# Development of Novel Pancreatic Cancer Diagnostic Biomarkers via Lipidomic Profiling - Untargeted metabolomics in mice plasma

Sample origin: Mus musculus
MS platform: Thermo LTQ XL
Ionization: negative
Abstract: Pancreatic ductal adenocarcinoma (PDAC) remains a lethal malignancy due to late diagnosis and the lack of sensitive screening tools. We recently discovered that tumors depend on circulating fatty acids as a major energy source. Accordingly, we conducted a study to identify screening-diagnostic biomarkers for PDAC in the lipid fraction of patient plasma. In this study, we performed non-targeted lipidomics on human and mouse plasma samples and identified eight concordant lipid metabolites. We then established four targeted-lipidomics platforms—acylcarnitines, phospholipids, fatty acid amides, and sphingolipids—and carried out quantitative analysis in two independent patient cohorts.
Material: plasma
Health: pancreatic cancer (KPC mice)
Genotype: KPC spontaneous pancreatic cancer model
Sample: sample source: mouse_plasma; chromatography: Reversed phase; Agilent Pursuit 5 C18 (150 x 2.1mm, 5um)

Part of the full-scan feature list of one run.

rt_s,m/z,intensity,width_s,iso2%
511,543.5,5.5e4,9,-
514,609.6,3.1e4,6,-
516,201.1,3.0e4,40,-
516,257.2,2.8e4,44,-
516,271.2,2.6e4,38,-
518,187.1,4.0e4,40,-
518,852.7,4.0e4,7,-
518,115.5,3.8e4,36,-
518,146.2,3.4e4,46,-
518,243.2,3.1e4,49,-
519,139.0,3.1e4,26,-
521,249.0,7.3e4,18,-
521,285.2,3.0e4,35,-
521,159.1,2.3e4,18,-
526,103.0,2.4e4,9,-
527,241.1,2.4e4,19,-
527,316.9,3.2e4,13,-
528,113.0,3.3e5,23,-
528,181.0,5.4e4,19,-
528,145.1,2.7e4,19,-
528,127.0,2.6e4,13,-
529,131.1,2.5e4,16,-
536,250.1,8.0e4,193,-
536,806.6,3.8e4,7,-
536,193.0,3.3e4,16,-
536,199.0,3.1e4,30,-
538,159.0,2.5e4,20,-
538,219.0,2.3e4,14,-
539,173.0,3.1e5,64,-
539,160.9,2.8e4,18,-
539,111.0,5.8e4,117,-
539,175.0,3.6e4,21,-
539,103.0,2.4e4,11,-
541,832.6,7.4e4,14,-
541,527.4,3.5e4,7,-
545,239.1,2.6e4,31,-
548,855.7,3.7e4,11,-
548,146.2,2.3e4,11,-
556,173.1,5.2e4,127,-
556,243.2,3.4e4,74,-
558,215.1,2.7e4,3,-
560,327.3,2.7e4,21,-
560,285.2,3.6e4,29,-
560,271.2,3.1e4,33,-
561,299.3,3.1e4,29,-
561,201.1,2.9e4,31,-
569,690.6,4.3e4,8,-
569,187.1,3.3e4,37,-
569,313.3,2.8e4,22,-
573,257.2,3.4e4,159,-
578,527.4,6.4e4,9,-
578,854.7,9.5e4,10,-
578,684.6,4.2e4,8,-
578,828.7,3.7e4,7,-
583,229.2,4.3e4,72,-
583,299.3,3.5e4,25,-
583,146.2,3.5e4,12,-
584,271.2,3.4e4,40,-
589,139.0,7.4e4,57,-
589,285.2,3.9e4,38,-
589,127.0,2.7e4,5,-
592,115.5,3.2e4,5,-
595,157.0,7.6e4,63,-
595,113.0,6.6e5,57,-
595,155.0,6.8e4,59,-
596,249.0,2.6e5,47,-
596,571.5,1.7e5,8,-
596,181.0,1.6e5,48,-
596,316.9,1.4e5,46,-
596,384.9,4.5e4,42,-
596,306.9,4.2e4,28,-
607,127.0,2.4e4,8,-
607,103.0,6.8e4,40,-
607,238.9,5.5e4,39,-
611,299.3,2.8e4,11,-
614,138.0,2.4e4,22,-
616,115.5,2.6e4,8,-
616,146.2,2.2e4,13,-
618,171.0,1.7e4,9,-
620,857.7,7.9e4,13,-
624,858.7,4.4e4,15,-
627,698.6,3.3e4,8,-
630,201.1,2.8e4,33,-
634,187.1,2.8e4,53,-
634,313.3,2.5e4,10,-
635,299.3,3.1e4,18,-
636,115.5,3.4e4,19,-
636,146.2,3.0e4,5,-
640,666.6,4.3e4,10,-
641,692.6,1.4e5,13,-
646,682.6,4.0e4,11,-
653,313.3,2.2e4,9,-
664,243.2,2.9e4,60,-
664,115.5,2.6e4,10,-
664,313.3,2.4e4,10,-
681,146.1,2.5e4,3,-
682,712.6,3.3e4,9,-
690,313.3,2.4e4,21,-
697,680.6,4.2e4,9,-
697,271.2,2.7e4,56,-
704,229.2,2.8e4,6,-
705,599.5,2.7e5,12,-
714,229.2,3.0e4,18,-
714,243.2,2.9e4,8,-
714,285.2,2.8e4,8,-
718,129.0,3.3e4,5,-
725,157.0,6.9e4,164,-
725,105.0,3.2e4,26,-
725,257.2,3.0e4,17,-
725,127.0,2.7e4,3,-
726,285.2,2.2e4,8,-
727,138.0,2.7e4,17,-
734,127.0,2.2e4,6,-
736,173.1,4.0e4,59,-
736,187.0,3.2e4,55,-
736,129.0,2.8e4,15,-
744,613.5,2.8e4,8,-
749,115.5,3.1e4,6,-
749,229.2,2.9e4,98,-
749,243.2,2.5e4,36,-
756,271.2,2.1e4,5,-
756,299.3,2.0e4,5,-
756,285.2,2.3e4,22,-
765,694.6,6.1e4,12,-
765,115.5,3.1e4,11,-
765,146.2,2.6e4,5,-
769,187.0,2.4e4,34,-
780,173.1,3.5e4,12,-
780,313.3,2.6e4,8,-
780,271.2,2.4e4,18,-
780,138.0,2.2e4,13,-
797,173.1,2.8e4,22,-
797,271.2,2.1e4,7,-
812,115.5,2.5e4,8,-
815,313.3,2.1e4,11,-
829,187.0,1.9e4,10,-
835,115.5,2.6e4,12,-
835,452.9,2.6e4,8,-
835,271.2,2.5e4,43,-
835,146.1,2.3e4,6,-
840,313.3,2.2e4,9,-
847,243.2,2.5e4,74,-
849,299.3,2.6e4,136,-
849,173.1,2.5e4,7,-
849,141.0,2.5e4,79,-
849,628.6,4.4e4,16,-
849,452.9,2.7e4,6,-
851,285.2,2.9e4,196,-
851,627.6,1.2e5,15,-
851,257.2,2.7e4,201,-
870,187.0,2.2e4,7,-
871,173.1,2.6e4,5,-
880,271.2,2.5e4,36,-
889,452.9,2.3e4,9,-
892,173.1,2.6e4,8,-
892,229.2,2.5e4,40,-
903,173.1,2.5e4,8,-
908,243.0,2.5e4,119,-
909,271.2,2.1e4,19,-
913,229.2,2.2e4,17,-
914,299.3,2.2e4,22,-
914,243.2,2.2e4,19,-
923,229.2,2.2e4,7,-
929,229.2,2.3e4,7,-
936,452.9,2.6e4,14,-
938,243.2,2.2e4,9,-
945,299.3,2.1e4,4,-
947,229.2,2.1e4,16,-
947,452.9,2.3e4,14,-
961,299.3,1.9e4,5,-
966,243.2,2.4e4,4,-
966,115.5,2.3e4,4,-
971,229.2,2.3e4,15,-
971,105.0,2.3e4,7,-
974,187.0,2.5e4,12,-
981,452.9,2.3e4,15,-
987,257.2,2.1e4,10,-
990,187.0,2.1e4,8,-
996,452.9,2.2e4,8,-
1002,105.0,2.1e4,6,-
1002,257.2,2.2e4,10,-
1024,452.9,2.6e4,4,-
1025,139.0,1.3e5,35,-
1028,97.0,3.9e4,28,-
1028,105.0,2.8e4,23,-
1036,219.0,3.4e4,16,-
1045,159.0,4.1e4,9,-
1049,249.0,9.9e5,18,-
1049,316.9,6.2e5,18,-
1049,384.9,2.5e5,16,-
1049,129.0,1.0e5,18,-
1049,452.9,9.1e4,14,-
1049,238.9,8.5e4,91,-
1049,306.9,7.6e4,38,-
1049,130.0,5.2e4,28,-
1051,181.0,5.1e5,17,-
1051,155.0,3.0e5,16,-
1055,113.0,1.6e6,18,-
1056,295.0,1.0e5,10,-
1057,378.9,1.3e5,15,-
